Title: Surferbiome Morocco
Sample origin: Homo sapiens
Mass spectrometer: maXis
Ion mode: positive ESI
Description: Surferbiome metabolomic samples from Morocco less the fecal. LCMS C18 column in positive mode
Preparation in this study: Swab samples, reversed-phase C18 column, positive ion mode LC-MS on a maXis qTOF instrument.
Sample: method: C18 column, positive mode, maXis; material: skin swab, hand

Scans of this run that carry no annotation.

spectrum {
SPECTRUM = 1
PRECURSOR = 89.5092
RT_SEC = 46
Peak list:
78.0010 (11),
79.0193 (5),
81.9412 (1),
82.9993 (2),
86.0089 (4),
87.0067 (100),
88.0051 (3)
}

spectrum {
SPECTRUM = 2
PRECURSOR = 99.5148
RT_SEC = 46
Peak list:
78.0002 (9),
79.0017 (7),
87.0063 (100),
88.0069 (11),
89.0056 (9),
90.0110 (5),
90.9487 (6),
95.9191 (5),
96.0111 (30),
97.0123 (13)
}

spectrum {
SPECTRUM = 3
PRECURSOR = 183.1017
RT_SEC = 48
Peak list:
77.0335 (11),
97.9708 (27),
109.0300 (10),
125.0630 (12),
131.9745 (11),
137.0973 (13),
141.9608 (18),
159.9736 (16),
165.0943 (18),
183.1009 (100)
}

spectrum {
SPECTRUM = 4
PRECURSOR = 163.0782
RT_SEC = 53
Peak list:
76.8714 (34),
85.0369 (21),
95.0839 (27),
105.0372 (100),
112.0816 (30),
123.0403 (21),
123.9106 (23),
127.0748 (21),
139.9917 (30),
163.0783 (97)
}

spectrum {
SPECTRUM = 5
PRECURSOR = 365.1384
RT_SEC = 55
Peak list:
131.8810 (10),
157.0835 (9),
171.1185 (9),
188.0704 (14),
191.0799 (10),
233.0783 (26),
237.1255 (11),
279.1349 (9),
326.3688 (9),
365.1392 (100)
}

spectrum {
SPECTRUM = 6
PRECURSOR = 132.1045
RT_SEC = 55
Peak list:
85.0681 (18),
86.0974 (36),
87.1023 (24),
113.0610 (30),
113.9581 (15),
114.0685 (14),
115.0763 (24),
132.1038 (100)
}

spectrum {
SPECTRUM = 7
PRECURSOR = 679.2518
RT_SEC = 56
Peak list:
150.0634 (7),
188.0721 (4),
208.1456 (4),
337.1076 (45),
338.1134 (17),
340.1170 (3),
365.1382 (100),
366.1409 (13),
367.1417 (9),
431.0647 (4)
}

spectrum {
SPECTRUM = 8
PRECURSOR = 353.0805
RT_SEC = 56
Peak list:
105.0398 (55),
112.0795 (53),
114.0930 (79),
183.1031 (48),
207.0973 (53),
215.0386 (52),
243.0698 (53),
265.1084 (55),
351.2241 (100),
353.0817 (66)
}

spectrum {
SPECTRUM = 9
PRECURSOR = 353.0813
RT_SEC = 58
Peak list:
106.9831 (29),
147.0232 (23),
183.1002 (43),
191.0630 (24),
200.0866 (26),
240.1381 (24),
253.1390 (23),
334.3319 (27),
351.2099 (38),
353.0809 (100)
}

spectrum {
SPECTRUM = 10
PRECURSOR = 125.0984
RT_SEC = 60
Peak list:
83.0525 (42),
90.0224 (54),
97.0634 (37),
97.1045 (35),
105.0733 (53),
107.0870 (39),
108.0424 (36),
125.0989 (100)
}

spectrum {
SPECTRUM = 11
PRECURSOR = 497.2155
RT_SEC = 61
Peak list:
185.0823 (7),
186.0829 (6),
209.0874 (5),
261.1104 (7),
311.2024 (6),
337.1069 (100),
337.1740 (5),
338.1129 (23),
364.1468 (5),
365.1397 (16)
}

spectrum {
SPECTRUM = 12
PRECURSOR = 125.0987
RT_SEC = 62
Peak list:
84.9638 (19),
97.0655 (28),
99.0298 (24),
102.0533 (9),
107.0900 (17),
115.0239 (29),
125.0970 (100)
}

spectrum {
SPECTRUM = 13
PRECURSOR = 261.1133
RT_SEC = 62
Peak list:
132.1017 (50),
143.1115 (100),
167.1301 (55),
172.0431 (53),
180.0979 (55),
207.1434 (80),
225.1552 (100),
240.0550 (60),
244.1034 (50),
245.0702 (87)
}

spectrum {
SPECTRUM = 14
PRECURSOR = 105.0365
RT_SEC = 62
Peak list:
90.5267 (38),
90.5684 (28),
105.0352 (100)
}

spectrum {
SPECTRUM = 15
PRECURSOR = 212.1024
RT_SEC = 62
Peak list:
93.0711 (4),
105.0364 (37),
105.0579 (5),
149.0626 (100),
150.0664 (14),
151.0393 (7),
165.0602 (6),
195.0694 (7),
195.1220 (5),
200.0529 (4)
}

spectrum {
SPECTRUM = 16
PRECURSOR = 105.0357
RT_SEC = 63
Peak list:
81.0145 (14),
84.9618 (36),
91.0551 (35),
105.0342 (100)
}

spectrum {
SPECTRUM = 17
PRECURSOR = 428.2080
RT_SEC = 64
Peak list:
114.0950 (100),
115.1031 (17),
149.0636 (25),
183.0995 (21),
269.1351 (18),
269.1696 (22),
271.1495 (16),
282.0219 (17),
296.2405 (17),
334.0919 (19)
}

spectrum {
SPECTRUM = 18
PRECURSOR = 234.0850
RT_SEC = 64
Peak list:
95.0852 (23),
96.9968 (23),
143.1110 (24),
154.1032 (30),
167.0848 (29),
179.0919 (21),
183.1031 (23),
187.0294 (26),
205.0371 (22),
234.0868 (100)
}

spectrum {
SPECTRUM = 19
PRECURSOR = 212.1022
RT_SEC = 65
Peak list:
105.0359 (44),
106.0398 (10),
107.0481 (7),
107.0858 (10),
117.0149 (6),
125.0588 (7),
149.0614 (100),
150.0653 (17),
151.0405 (8),
195.0655 (9)
}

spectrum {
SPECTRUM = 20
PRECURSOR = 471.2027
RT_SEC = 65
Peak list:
86.0960 (13),
132.1023 (14),
166.9757 (13),
233.0832 (21),
261.1158 (24),
330.0574 (13),
337.1089 (100),
338.1070 (22),
339.1071 (19),
372.1482 (17)
}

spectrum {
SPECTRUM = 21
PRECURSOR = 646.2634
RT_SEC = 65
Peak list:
106.0536 (9),
149.0627 (100),
150.0650 (19),
197.0137 (9),
241.0534 (11),
315.1262 (56),
317.1266 (10),
332.1492 (20),
337.1088 (34),
484.1488 (11)
}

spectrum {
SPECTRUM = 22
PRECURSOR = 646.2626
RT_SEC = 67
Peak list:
149.0624 (96),
315.1230 (56),
316.1308 (16),
332.1505 (14),
333.1455 (9),
333.1711 (8),
337.1061 (100),
337.1549 (11),
338.1153 (19),
339.1136 (9)
}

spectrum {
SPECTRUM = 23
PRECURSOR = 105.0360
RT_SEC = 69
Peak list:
104.1077 (28),
105.0353 (100),
105.0591 (10)
}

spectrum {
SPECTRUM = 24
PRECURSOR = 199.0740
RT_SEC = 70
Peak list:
116.9762 (62),
123.0469 (62),
123.0800 (70),
125.0982 (63),
158.0592 (74),
170.0792 (64),
175.0648 (75),
176.0288 (64),
180.0714 (64),
181.0877 (100)
}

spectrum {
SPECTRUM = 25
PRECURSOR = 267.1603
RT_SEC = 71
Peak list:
86.0960 (54),
123.0447 (51),
135.0816 (68),
149.0959 (53),
180.1483 (61),
207.0687 (69),
207.1345 (51),
224.9801 (50),
249.1521 (53),
267.1619 (100)
}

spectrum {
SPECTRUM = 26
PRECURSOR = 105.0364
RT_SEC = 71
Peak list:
81.3745 (29),
81.5233 (31),
105.0355 (100)
}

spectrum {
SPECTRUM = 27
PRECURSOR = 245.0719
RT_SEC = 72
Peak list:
84.0791 (51),
104.0347 (49),
114.0940 (100),
150.0513 (50),
169.0860 (59),
193.1270 (91),
209.0787 (56),
211.1360 (70),
217.0743 (70),
227.0630 (92)
}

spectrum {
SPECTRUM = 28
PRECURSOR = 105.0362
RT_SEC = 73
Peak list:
84.9600 (11),
101.0277 (5),
105.0365 (100)
}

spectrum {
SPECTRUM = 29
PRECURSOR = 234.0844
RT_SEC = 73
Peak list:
97.0673 (35),
99.1029 (41),
105.0346 (41),
107.1023 (33),
161.1027 (30),
165.0524 (29),
165.0932 (33),
197.1562 (32),
202.0737 (27),
234.0852 (100)
}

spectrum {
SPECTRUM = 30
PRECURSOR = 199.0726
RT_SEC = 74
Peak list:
95.0507 (60),
97.0693 (54),
101.0557 (64),
135.9317 (68),
140.0459 (100),
155.0746 (73),
166.0422 (76),
176.9717 (68),
181.0540 (64),
192.0954 (86)
}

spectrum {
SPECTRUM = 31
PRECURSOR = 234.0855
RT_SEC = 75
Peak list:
123.1087 (41),
131.1152 (35),
153.1301 (35),
176.9742 (44),
199.0698 (36),
215.0941 (47),
215.1145 (59),
217.0107 (40),
217.1480 (34),
234.0843 (100)
}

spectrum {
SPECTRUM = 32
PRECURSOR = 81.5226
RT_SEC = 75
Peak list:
79.0229 (100),
79.0937 (23)
}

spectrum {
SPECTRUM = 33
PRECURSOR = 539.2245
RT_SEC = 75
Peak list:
223.1057 (17),
225.1128 (43),
226.1122 (18),
227.0870 (17),
233.0810 (19),
251.1313 (18),
337.1083 (100),
338.1081 (31),
365.1372 (23),
415.0791 (19)
}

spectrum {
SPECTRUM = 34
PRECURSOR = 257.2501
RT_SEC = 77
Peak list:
105.0371 (84),
127.0769 (34),
139.1181 (34),
163.0773 (100),
168.1231 (32),
239.0853 (33),
239.1249 (37),
239.1519 (48),
239.1756 (37),
257.2511 (83)
}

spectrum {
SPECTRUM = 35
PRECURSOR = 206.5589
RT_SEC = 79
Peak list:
105.0356 (78),
147.0665 (54),
149.0999 (47),
153.1252 (61),
160.9941 (62),
161.0976 (43),
170.0956 (43),
187.0948 (50),
188.0720 (100),
195.0530 (57)
}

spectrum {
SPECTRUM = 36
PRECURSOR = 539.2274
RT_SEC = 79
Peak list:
84.9673 (9),
115.9102 (11),
197.0501 (10),
223.0968 (10),
225.1131 (26),
334.1172 (9),
337.1077 (100),
338.1127 (20),
366.1430 (14),
377.0961 (11)
}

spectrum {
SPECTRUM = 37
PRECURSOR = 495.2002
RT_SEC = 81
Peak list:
179.0083 (7),
181.0729 (8),
185.0792 (15),
249.0065 (8),
255.2401 (8),
294.2083 (8),
321.1685 (8),
337.1073 (100),
338.1100 (18),
381.0515 (8)
}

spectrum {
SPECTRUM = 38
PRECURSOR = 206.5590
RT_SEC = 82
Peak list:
105.0361 (100),
105.0733 (37),
137.0975 (37),
169.0938 (35),
188.0762 (38),
189.0797 (35),
190.0811 (35),
195.0517 (62),
197.0092 (46),
204.0592 (45)
}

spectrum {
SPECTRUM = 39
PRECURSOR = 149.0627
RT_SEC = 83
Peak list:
75.9800 (2),
100.8799 (2),
102.0392 (3),
105.0361 (33),
106.0393 (3),
113.9667 (2),
130.0068 (2),
131.9702 (3),
135.9711 (2),
149.0631 (100)
}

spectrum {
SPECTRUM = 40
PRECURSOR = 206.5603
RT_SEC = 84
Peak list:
81.0700 (92),
140.0882 (83),
149.0765 (100),
164.0630 (99),
166.9655 (89),
183.1032 (80),
187.0813 (99),
188.0922 (87),
189.1423 (77),
195.0503 (82)
}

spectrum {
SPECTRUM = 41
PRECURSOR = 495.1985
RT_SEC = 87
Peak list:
98.0371 (8),
115.0407 (7),
133.0555 (7),
185.0837 (12),
281.1115 (8),
286.0685 (7),
303.0565 (7),
337.1060 (100),
338.1095 (17),
339.1132 (8)
}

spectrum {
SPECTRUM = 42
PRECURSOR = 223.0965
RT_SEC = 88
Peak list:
149.0254 (35),
153.9576 (39),
160.9738 (35),
165.0956 (40),
186.8854 (44),
187.1041 (35),
189.1339 (38),
205.0570 (37),
207.1030 (45),
223.0941 (100)
}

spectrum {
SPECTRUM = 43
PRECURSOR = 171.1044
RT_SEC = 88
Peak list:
85.0662 (53),
107.9638 (50),
109.0675 (56),
111.0842 (100),
125.9657 (64),
125.9858 (59),
142.0618 (51),
153.0956 (56),
155.1076 (73),
171.1042 (53)
}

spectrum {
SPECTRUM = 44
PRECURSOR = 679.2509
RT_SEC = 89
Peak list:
220.9877 (4),
228.0344 (4),
316.1225 (5),
337.1079 (47),
338.1084 (12),
365.1377 (100),
366.1411 (30),
367.1836 (4),
450.1062 (4),
469.0535 (4)
}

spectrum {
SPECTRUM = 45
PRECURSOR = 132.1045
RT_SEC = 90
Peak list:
86.0978 (27),
87.1004 (9),
105.0733 (7),
115.0770 (10),
132.1055 (100)
}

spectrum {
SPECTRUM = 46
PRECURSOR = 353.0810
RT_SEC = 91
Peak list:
99.0454 (56),
114.0940 (56),
165.0573 (69),
194.1587 (45),
195.1016 (46),
238.0599 (48),
239.0639 (65),
278.1428 (45),
325.1704 (45),
353.0802 (100)
}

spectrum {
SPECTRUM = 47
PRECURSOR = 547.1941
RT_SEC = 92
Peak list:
149.0649 (3),
186.8989 (3),
233.0813 (13),
250.1493 (3),
272.0173 (3),
337.1078 (100),
337.1590 (7),
338.1095 (19),
339.1108 (5),
340.2856 (3)
}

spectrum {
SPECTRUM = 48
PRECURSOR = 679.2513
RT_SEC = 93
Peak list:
103.9474 (4),
268.0421 (4),
335.2042 (4),
337.1079 (58),
338.1075 (13),
365.1375 (100),
365.1994 (4),
366.1425 (24),
447.1085 (4),
480.1412 (4)
}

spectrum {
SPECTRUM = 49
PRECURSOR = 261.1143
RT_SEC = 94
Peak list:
94.9637 (69),
97.0653 (63),
111.0381 (74),
165.1263 (65),
176.1263 (65),
189.1203 (66),
227.0550 (75),
227.1677 (100),
227.8784 (65),
249.0784 (86)
}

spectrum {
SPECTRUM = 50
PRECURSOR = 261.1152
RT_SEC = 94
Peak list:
153.0931 (48),
157.1234 (52),
165.0523 (46),
186.8284 (62),
194.1255 (44),
207.1345 (100),
227.1708 (60),
239.0701 (44),
242.1101 (57),
243.1598 (44)
}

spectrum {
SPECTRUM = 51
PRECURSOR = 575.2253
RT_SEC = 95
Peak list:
119.0058 (14),
150.0659 (11),
200.9843 (12),
234.0774 (14),
261.1113 (46),
337.1057 (88),
338.1058 (30),
365.1416 (100),
366.1377 (33),
393.1118 (13)
}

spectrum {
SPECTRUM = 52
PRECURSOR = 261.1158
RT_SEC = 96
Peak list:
76.0372 (97),
127.0704 (91),
161.0220 (98),
179.0057 (91),
183.1074 (97),
191.0636 (100),
199.1008 (97),
203.1149 (94),
207.1361 (95),
243.1569 (100)
}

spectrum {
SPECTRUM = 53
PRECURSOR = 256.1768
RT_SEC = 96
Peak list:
105.0353 (71),
117.0925 (100),
163.0800 (62),
164.0795 (41),
176.0500 (40),
183.1033 (41),
185.1559 (48),
215.0330 (43),
237.1521 (49),
239.1541 (71)
}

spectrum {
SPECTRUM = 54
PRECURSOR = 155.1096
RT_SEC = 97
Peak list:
109.1011 (34),
113.0598 (34),
127.1330 (43),
128.1121 (38),
136.0429 (36),
139.0760 (32),
144.0447 (46),
145.0150 (34),
153.0440 (42),
155.1059 (100)
}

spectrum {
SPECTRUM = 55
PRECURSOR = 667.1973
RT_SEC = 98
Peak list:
236.0065 (15),
291.0661 (15),
351.2782 (15),
353.0816 (100),
354.0836 (18),
379.0246 (15),
511.5914 (15),
521.2581 (16),
529.9349 (15),
542.1768 (17)
}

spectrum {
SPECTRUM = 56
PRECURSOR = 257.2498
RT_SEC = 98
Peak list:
74.8957 (31),
89.0623 (41),
107.0590 (29),
134.1000 (27),
149.1007 (29),
163.0808 (86),
216.1068 (32),
239.0977 (42),
239.1514 (100),
257.2470 (66)
}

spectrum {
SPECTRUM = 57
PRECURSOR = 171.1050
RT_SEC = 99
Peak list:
93.0364 (100),
101.0255 (86),
108.9969 (56),
109.9807 (62),
128.1120 (61),
135.1285 (61),
137.0648 (61),
138.0486 (64),
153.0611 (73),
165.0521 (51)
}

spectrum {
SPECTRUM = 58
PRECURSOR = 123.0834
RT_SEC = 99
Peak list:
79.0193 (40),
91.0265 (100),
94.9404 (19),
96.0456 (47),
105.0759 (51),
121.1031 (42),
123.0821 (66)
}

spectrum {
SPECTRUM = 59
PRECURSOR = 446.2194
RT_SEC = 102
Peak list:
99.0831 (38),
132.1049 (100),
233.0751 (34),
234.0825 (51),
239.1256 (31),
287.0732 (50),
315.0882 (31),
348.1152 (30),
351.1594 (29),
411.1080 (32)
}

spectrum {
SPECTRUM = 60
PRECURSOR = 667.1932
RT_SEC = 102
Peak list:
105.0326 (15),
187.0052 (15),
223.0346 (16),
337.1067 (27),
343.1500 (15),
351.6997 (16),
353.0803 (100),
354.0799 (30),
365.1345 (32),
366.1406 (15)
}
